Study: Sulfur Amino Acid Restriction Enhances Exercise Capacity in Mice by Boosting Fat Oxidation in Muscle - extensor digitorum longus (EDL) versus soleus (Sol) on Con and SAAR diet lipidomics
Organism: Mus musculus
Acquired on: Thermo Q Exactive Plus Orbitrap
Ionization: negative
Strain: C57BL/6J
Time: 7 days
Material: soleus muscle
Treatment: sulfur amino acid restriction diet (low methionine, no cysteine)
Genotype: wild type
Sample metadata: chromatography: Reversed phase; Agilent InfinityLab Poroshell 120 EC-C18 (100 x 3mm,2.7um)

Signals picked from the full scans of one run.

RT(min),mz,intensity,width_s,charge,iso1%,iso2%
6.94,363.146,3.9e5,7,-,-,-
6.94,525.307,1.8e5,17,-,-,-
6.96,397.260,6.4e5,53,-,-,-
6.96,321.171,5.5e5,53,-,-,-
6.96,247.134,4.9e5,13,-,-,-
6.96,280.164,1.9e5,17,-,-,-
7.01,525.250,1.2e6,21,1,36,-
7.01,347.187,1.2e6,53,-,-,-
7.01,321.132,8.4e5,10,-,-,-
7.01,441.286,8.3e5,36,1,26,-
7.01,365.234,4.3e5,69,-,-,-
7.01,533.313,3.0e5,7,-,-,-
7.01,454.017,2.1e5,12,-,-,-
7.01,456.015,1.9e5,8,-,-,-
7.01,508.028,1.9e5,7,-,-,-
7.01,603.337,1.7e5,21,-,-,-
7.01,293.017,1.6e5,6,-,-,-
7.03,399.275,7.9e5,42,1,25,-
7.03,425.291,5.9e5,61,-,-,-
7.03,409.308,3.5e5,7,-,-,-
7.03,361.179,2.9e5,10,-,-,-
7.03,529.338,2.3e5,43,-,-,-
7.03,559.349,1.9e5,32,-,-,-
7.03,609.348,1.7e5,11,-,-,-
7.05,395.208,4.7e5,14,-,-,-
7.05,535.343,3.1e5,32,-,-,-
7.05,495.260,2.6e5,11,-,-,-
7.08,541.265,2.1e5,8,-,-,-
7.10,851.428,2.0e5,24,-,-,-
7.12,243.197,1.2e6,19,1,17,-
7.12,500.058,1.1e6,11,1,27,-
7.12,401.302,1.0e6,12,1,20,-
7.12,235.170,8.7e5,12,-,-,-
7.12,381.265,5.5e5,96,-,-,-
7.12,261.113,5.1e5,11,-,-,-
7.12,389.161,3.9e5,10,-,-,-
7.12,429.286,3.7e5,57,-,-,-
7.12,287.129,3.5e5,10,-,-,-
7.12,283.138,3.5e5,10,-,-,-
7.12,423.276,3.4e5,56,-,-,-
7.12,629.409,3.3e5,8,-,-,-
7.12,433.219,2.5e5,6,-,-,-
7.12,331.132,2.5e5,7,-,-,-
7.12,363.218,2.4e5,60,-,-,-
7.12,384.248,2.2e5,29,-,-,-
7.12,713.316,1.8e5,8,-,-,-
7.12,599.343,1.7e5,28,-,-,-
7.12,569.333,1.7e5,25,-,-,-
7.12,791.407,1.5e5,14,-,-,-
7.15,417.226,9.6e5,11,1,28,-
7.15,220.147,8.7e5,15,-,-,-
7.15,671.454,7.0e5,8,1,43,-
7.15,207.103,6.0e5,17,-,-,-
7.15,455.302,5.8e5,39,-,-,-
7.15,431.221,4.9e5,10,-,-,-
7.15,309.153,4.3e5,10,-,-,-
7.15,317.176,4.0e5,82,-,-,-
7.15,485.312,3.9e5,49,-,-,-
7.15,497.312,3.7e5,49,-,-,-
7.15,343.155,3.4e5,11,-,-,-
7.15,494.069,3.4e5,8,-,-,-
7.15,327.161,3.3e5,31,-,-,-
7.15,207.175,3.2e5,10,-,-,-
7.15,211.053,3.2e5,14,-,-,-
7.15,387.276,3.0e5,28,-,-,-
7.15,428.301,3.0e5,7,-,-,-
7.15,329.153,3.0e5,24,-,-,-
7.15,201.150,2.7e5,35,-,-,-
7.15,254.119,2.7e5,8,-,-,-
7.15,571.349,2.3e5,42,-,-,-
7.15,555.354,2.3e5,49,-,-,-
7.15,347.151,2.2e5,14,-,-,-
7.15,330.180,2.1e5,11,-,-,-
7.15,543.354,2.1e5,46,-,-,-
7.15,707.384,2.0e5,12,-,-,-
7.15,495.296,2.0e5,43,-,-,-
7.15,398.263,1.9e5,25,-,-,-
7.15,513.247,1.7e5,8,-,-,-
7.15,835.432,1.7e5,18,-,-,-
7.15,629.353,1.6e5,19,-,-,-
7.15,405.241,1.6e5,6,-,-,-
7.15,343.260,1.5e5,6,-,-,-
7.17,329.234,1.2e6,35,-,-,-
7.17,337.202,1.1e6,57,1,24,-
7.17,501.271,7.3e5,10,-,-,-
7.17,411.275,5.4e5,44,-,-,-
7.17,591.427,5.0e5,7,-,-,-
7.17,331.249,5.0e5,17,-,-,-
7.17,499.328,4.8e5,35,-,-,-
7.17,457.200,4.3e5,7,-,-,-
7.17,395.280,3.3e5,68,-,-,-
7.17,413.177,2.9e5,8,-,-,-
7.17,409.260,2.7e5,42,-,-,-
7.17,541.338,2.7e5,56,-,-,-
7.17,539.322,2.3e5,39,-,-,-
7.17,366.201,2.0e5,18,-,-,-
7.17,557.370,1.9e5,70,-,-,-
7.19,341.176,1.4e6,10,1,25,-
7.19,319.192,1.0e6,17,1,25,-
7.19,289.145,7.8e5,24,-,-,-
7.19,281.140,5.8e5,12,-,-,-
7.19,235.134,5.4e5,31,-,-,-
7.19,361.202,2.2e5,38,-,-,-
7.19,343.132,2.1e5,17,-,-,-
7.19,404.150,2.1e5,14,-,-,-
7.19,487.329,1.9e5,25,-,-,-
7.19,379.157,1.6e5,8,-,-,-
7.22,309.207,1.1e6,29,1,23,-
7.22,347.244,4.6e5,15,-,-,-
7.22,324.255,4.0e5,7,-,-,-
7.22,445.200,3.7e5,11,-,-,-
7.22,367.177,3.5e5,14,-,-,-
7.22,379.202,3.1e5,6,-,-,-
7.22,239.075,2.4e5,8,-,-,-
7.24,324.226,4.0e5,19,-,-,-
7.24,443.302,3.3e5,63,-,-,-
7.24,263.129,3.2e5,26,-,-,-
7.24,330.237,2.6e5,33,-,-,-
7.24,472.327,1.9e5,7,-,-,-
7.24,421.259,1.7e5,6,-,-,-
7.26,363.195,2.9e5,26,-,-,-
7.26,511.328,2.6e5,53,-,-,-
7.26,495.333,2.4e5,58,-,-,-
7.26,401.291,2.3e5,25,-,-,-
7.26,467.244,2.2e5,10,-,-,-
7.29,363.114,1.2e6,10,1,20,66
7.29,427.307,7.3e5,49,-,-,-
7.29,291.197,5.3e5,63,-,-,-
7.29,469.317,4.9e5,49,1,29,-
7.29,494.049,4.4e5,17,-,-,-
7.29,369.183,4.1e5,25,-,-,-
7.29,467.302,2.8e5,56,-,-,-
7.29,257.095,2.5e5,7,-,-,-
7.29,373.214,2.4e5,19,-,-,-
7.29,437.255,2.4e5,38,-,-,-
7.29,583.347,2.2e5,28,-,-,-
7.29,553.375,1.9e5,69,-,-,-
7.29,512.059,1.8e5,8,-,-,-
7.29,345.228,1.7e5,18,-,-,-
7.29,523.327,1.4e5,31,-,-,-
7.29,474.023,1.4e5,6,-,-,-
7.29,514.056,1.4e5,7,-,-,-
7.31,343.249,1.1e6,21,1,24,-
7.31,496.046,3.8e5,21,-,-,-
7.31,235.098,2.9e5,17,-,-,-
7.31,525.343,2.7e5,65,-,-,-
7.31,569.370,1.9e5,32,-,-,-
7.31,498.043,1.7e5,14,-,-,-
7.31,597.363,1.6e5,15,-,-,-
7.33,277.145,8.8e5,14,1,22,-
7.33,454.317,5.6e5,10,-,-,-
7.33,329.270,5.5e5,14,-,-,-
7.33,513.343,3.4e5,60,-,-,-
7.33,500.077,2.9e5,13,-,-,-
7.33,415.212,1.8e5,17,-,-,-
7.33,359.223,1.5e5,8,-,-,-
7.33,639.316,1.4e5,6,-,-,-
7.35,345.207,1.2e6,11,1,24,-
7.35,343.192,5.4e5,11,-,-,-
7.35,379.109,4.6e5,10,-,-,-
7.35,305.176,4.1e5,61,-,-,-
7.35,498.080,3.0e5,15,-,-,-
7.35,381.106,2.7e5,8,-,-,-
7.35,701.333,2.0e5,10,-,-,-
7.35,450.359,2.0e5,7,-,-,-
7.35,418.230,1.8e5,22,-,-,-
7.35,407.244,1.7e5,47,-,-,-
7.38,357.265,1.0e6,14,1,22,-
7.38,353.200,1.0e6,14,1,21,-
7.38,343.213,8.0e5,74,1,20,-
7.38,403.153,4.8e5,8,-,-,-
7.38,441.252,4.7e5,13,-,-,-
7.38,419.243,2.5e5,24,-,-,-
7.38,428.310,1.9e5,47,-,-,-
7.38,617.355,1.8e5,32,-,-,-
7.38,451.307,1.8e5,97,-,-,-
7.38,361.215,1.7e5,7,-,-,-
7.38,463.255,1.5e5,8,-,-,-
7.38,368.253,1.4e5,14,-,-,-
7.40,413.291,1.0e6,32,1,28,-
7.40,397.226,6.8e5,18,-,-,-
7.40,245.095,2.9e5,10,-,-,-
7.40,415.307,2.4e5,29,-,-,-
7.40,407.280,2.3e5,32,-,-,-
7.40,539.359,2.2e5,67,-,-,-
7.40,335.420,1.8e5,7,-,-,-
7.40,343.285,1.6e5,14,-,-,-
7.40,489.249,1.5e5,10,-,-,-
7.42,430.317,7.5e5,10,1,21,-
7.42,370.296,2.3e5,8,-,-,-
7.42,293.162,2.0e5,8,-,-,-
7.42,585.401,1.5e5,21,-,-,-
7.45,409.296,7.8e5,25,1,22,-
7.45,251.129,7.6e5,14,-,-,-
7.45,307.192,5.9e5,78,1,24,-
7.45,494.030,3.3e5,11,-,-,-
7.45,492.034,3.2e5,19,-,-,-
7.45,393.172,3.0e5,18,-,-,-
7.45,386.328,2.7e5,8,-,-,-
7.45,234.126,2.6e5,7,-,-,-
7.45,401.231,2.0e5,13,-,-,-
7.45,350.242,1.7e5,18,-,-,-
7.45,287.202,1.7e5,19,-,-,-
7.45,597.401,1.4e5,50,-,-,-
7.47,457.318,4.5e5,39,-,-,-
7.47,498.343,4.2e5,10,-,-,-
7.47,459.230,3.7e5,17,-,-,-
7.47,761.394,2.9e5,13,1,37,-
7.47,433.236,1.7e5,10,-,-,-
7.47,253.827,1.4e5,17,-,-,-
7.49,329.176,1.0e6,19,1,25,-
7.49,232.111,7.3e5,8,-,-,-
7.49,441.322,6.3e5,56,1,28,-
7.49,341.212,4.2e5,11,-,-,-
7.49,343.155,3.3e5,11,-,-,-
7.49,283.171,2.7e5,11,-,-,-
7.49,501.344,1.9e5,38,-,-,-
7.49,583.385,1.9e5,35,-,-,-
7.49,480.070,1.5e5,6,-,-,-
7.52,273.150,5.0e5,11,-,-,-
7.52,233.119,4.3e5,11,-,-,-
7.52,232.098,3.5e5,10,-,-,-
7.52,527.359,3.1e5,56,-,-,-
7.52,451.270,2.3e5,17,-,-,-
7.52,337.166,2.2e5,11,-,-,-
7.52,223.170,2.0e5,17,-,-,-
7.52,465.286,1.7e5,40,-,-,-
7.52,403.225,1.7e5,10,-,-,-
7.52,258.819,1.5e5,17,-,-,-
7.54,433.141,1.2e6,26,1,29,-
7.54,223.134,1.0e6,11,1,15,-
7.54,215.165,8.7e5,14,-,-,-
7.54,483.333,7.7e5,26,1,31,-
7.54,420.276,1.6e5,6,-,-,-
7.56,231.139,1.3e6,8,1,16,-
7.56,343.228,1.2e6,11,1,27,-
7.56,281.212,6.0e5,29,-,-,-
7.56,474.344,5.9e5,7,-,-,-
7.56,480.333,4.8e5,10,-,-,-
7.56,301.217,4.5e5,10,-,-,-
7.56,423.312,4.2e5,65,1,32,-
7.56,287.165,3.9e5,22,-,-,-
7.56,347.223,3.0e5,33,-,-,-
7.56,429.322,2.4e5,29,-,-,-
7.56,419.257,2.4e5,10,-,-,-
7.56,347.199,2.3e5,24,-,-,-
7.56,255.176,2.3e5,14,-,-,-
7.56,509.348,2.2e5,61,-,-,-
7.56,446.276,2.0e5,10,-,-,-
7.56,515.359,1.9e5,47,-,-,-
7.56,375.231,1.8e5,6,-,-,-
7.56,222.077,1.7e5,8,-,-,-
7.56,479.301,1.7e5,31,-,-,-
7.59,297.126,7.9e5,10,1,29,31
7.59,239.165,7.5e5,18,-,-,-
7.59,229.181,7.5e5,24,1,19,-
7.59,439.307,5.7e5,47,1,27,-
7.59,475.262,4.6e5,8,-,-,-
7.59,467.338,4.6e5,70,1,35,-
7.59,319.155,2.7e5,14,-,-,-
7.59,337.185,2.6e5,11,-,-,-
7.59,465.322,2.5e5,78,-,-,-
7.59,459.289,2.2e5,10,-,-,-
7.59,367.168,1.9e5,17,-,-,-
7.59,328.221,1.8e5,11,-,-,-
7.59,203.108,1.8e5,6,-,-,-
7.59,479.338,1.8e5,22,-,-,-
7.59,571.386,1.7e5,58,-,-,-
7.59,385.176,1.6e5,10,-,-,-
7.61,277.145,1.0e6,14,1,18,-
7.61,396.312,5.4e5,10,-,-,-
7.61,412.343,4.7e5,10,-,-,-
7.61,221.191,4.1e5,10,-,-,-
7.61,303.161,3.7e5,14,-,-,-
7.61,538.335,3.4e5,10,-,-,-
7.61,352.322,3.2e5,8,-,-,-
7.61,337.135,2.9e5,6,-,-,-
7.61,357.208,2.9e5,18,-,-,-
7.61,465.182,2.9e5,10,-,-,-
7.61,492.201,2.2e5,8,-,-,-
7.61,211.053,2.0e5,7,-,-,-
7.61,467.179,2.0e5,7,-,-,-
7.61,503.316,1.7e5,15,-,-,-
7.61,447.289,1.7e5,19,-,-,-
7.61,530.333,1.5e5,13,-,-,-
7.61,458.321,1.5e5,19,-,-,-
7.61,445.273,1.5e5,13,-,-,-
7.61,405.204,1.4e5,6,-,-,-
7.63,301.145,7.8e5,8,-,-,-
7.63,351.254,4.7e5,42,1,25,-
7.63,289.181,3.6e5,42,-,-,-
7.63,285.186,2.5e5,15,-,-,-
7.63,245.155,2.2e5,46,-,-,-
7.63,389.247,1.8e5,11,-,-,-
7.63,270.208,1.5e5,7,-,-,-
7.63,435.275,1.5e5,88,-,-,-
7.66,315.161,9.8e5,11,1,19,-
7.66,397.296,9.6e5,19,1,30,-
7.66,429.334,5.7e5,10,-,-,-
7.66,497.349,4.3e5,49,-,-,-
7.66,407.188,3.4e5,13,-,-,-
7.66,469.281,1.9e5,11,-,-,-
7.66,415.211,1.6e5,13,-,-,-
7.68,287.223,8.7e5,25,1,20,-
7.68,393.229,7.1e5,12,1,27,-
7.68,429.204,3.3e5,17,-,-,-
7.68,541.375,2.9e5,46,-,-,-
7.68,476.038,2.5e5,21,-,-,-
7.68,241.217,2.5e5,12,-,-,-
7.68,357.301,2.4e5,21,-,-,-
7.68,397.200,2.3e5,14,-,-,-
7.68,435.147,2.2e5,10,-,-,-
7.68,351.231,2.2e5,11,-,-,-
7.70,231.175,4.2e5,21,-,-,-
7.70,478.054,3.3e5,15,-,-,-
7.70,478.035,2.3e5,17,-,-,-
7.70,526.316,1.8e5,8,-,-,-
7.70,324.993,1.6e5,7,-,-,-
7.73,323.187,1.3e6,10,1,23,-
7.73,496.064,1.2e6,11,1,25,88
7.73,220.147,1.0e6,8,-,-,-
7.73,500.058,3.5e5,11,-,-,-
7.73,375.218,2.5e5,53,-,-,-
7.73,701.391,2.2e5,22,-,-,-
7.73,548.997,1.9e5,6,-,-,-
7.75,365.270,1.2e6,15,1,24,-
7.75,499.364,4.0e5,47,-,-,-
7.75,480.051,3.7e5,11,-,-,-
7.75,494.030,2.9e5,6,-,-,-
7.75,239.067,2.8e5,14,-,-,-
7.75,629.385,1.5e5,10,-,-,-
7.75,417.278,1.4e5,17,-,-,-
7.77,369.301,1.3e6,12,1,27,-
7.77,478.017,1.2e6,8,1,22,-
7.77,332.195,7.6e5,10,-,-,-
7.77,371.280,6.5e5,31,1,24,-
7.77,355.204,5.9e5,11,1,25,-
7.77,649.411,4.4e5,7,1,38,-
7.77,371.139,4.1e5,11,-,-,-
7.77,219.892,2.8e5,12,-,-,-
7.77,492.033,2.5e5,10,-,-,-
7.77,221.889,2.3e5,14,-,-,-
7.77,537.379,1.8e5,75,-,-,-
7.77,567.296,1.7e5,11,-,-,-
7.77,477.187,1.6e5,8,-,-,-
7.77,511.254,1.6e5,7,-,-,-
7.77,542.377,1.4e5,11,-,-,-
7.79,627.370,8.2e5,7,1,45,-
7.79,471.333,7.3e5,12,1,29,-
7.79,611.434,6.8e5,8,-,-,-
7.79,500.358,5.4e5,11,1,33,-
7.79,649.351,4.5e5,7,1,46,-
7.79,362.237,3.3e5,8,-,-,-
7.79,350.233,3.3e5,7,-,-,-
7.79,437.327,3.1e5,57,-,-,-
7.79,409.169,2.5e5,7,-,-,-
7.79,631.401,2.2e5,8,1,56,-
7.79,472.027,2.1e5,7,-,-,-
7.79,633.414,2.0e5,6,-,-,-
7.79,557.320,1.9e5,15,-,-,-
7.79,493.354,1.8e5,50,-,-,-
7.82,337.206,9.6e5,12,-,-,-
7.82,378.338,4.1e5,8,-,-,-
7.82,300.262,4.0e5,12,-,-,-
7.82,595.311,2.7e5,8,-,-,-
7.82,322.239,2.0e5,8,-,-,-
7.82,645.381,1.6e5,6,-,-,-
7.82,754.527,1.5e5,6,-,-,-
7.84,411.312,1.3e6,17,1,27,-
7.84,385.296,1.3e6,12,1,25,-
7.84,422.328,1.1e6,10,1,30,-
7.84,285.244,8.3e5,24,1,18,-
7.84,469.354,6.1e5,40,1,29,-
7.84,379.285,6.1e5,18,1,21,-
7.84,564.352,5.7e5,10,1,31,-
7.84,438.359,5.3e5,10,1,39,-
7.84,453.322,4.6e5,49,1,27,-
7.84,371.317,4.4e5,12,-,-,-
7.84,481.353,4.0e5,53,-,-,-
7.84,768.542,3.1e5,7,-,-,-
7.84,555.390,2.6e5,54,-,-,-
7.84,527.395,2.6e5,63,-,-,-
7.84,361.238,2.2e5,28,-,-,-
7.84,569.406,2.2e5,51,-,-,-
7.84,471.370,2.1e5,42,-,-,-
7.84,905.684,2.0e5,6,-,-,-
7.84,430.353,1.9e5,13,-,-,-
7.84,542.161,1.6e5,7,-,-,-
7.84,581.406,1.6e5,75,-,-,-
7.86,303.233,9.8e5,10,1,21,-
7.86,327.233,8.8e5,10,1,23,-
7.86,303.197,7.5e5,29,1,24,-
7.86,506.049,6.5e5,14,1,28,97
7.86,530.349,3.8e5,10,1,51,31
7.86,427.210,3.8e5,10,-,-,-
7.86,506.349,3.5e5,8,-,-,-
7.86,313.009,3.3e5,8,-,-,-
7.86,510.042,2.8e5,12,-,-,-
7.86,443.338,2.4e5,35,-,-,-
7.86,325.202,2.4e5,10,-,-,-
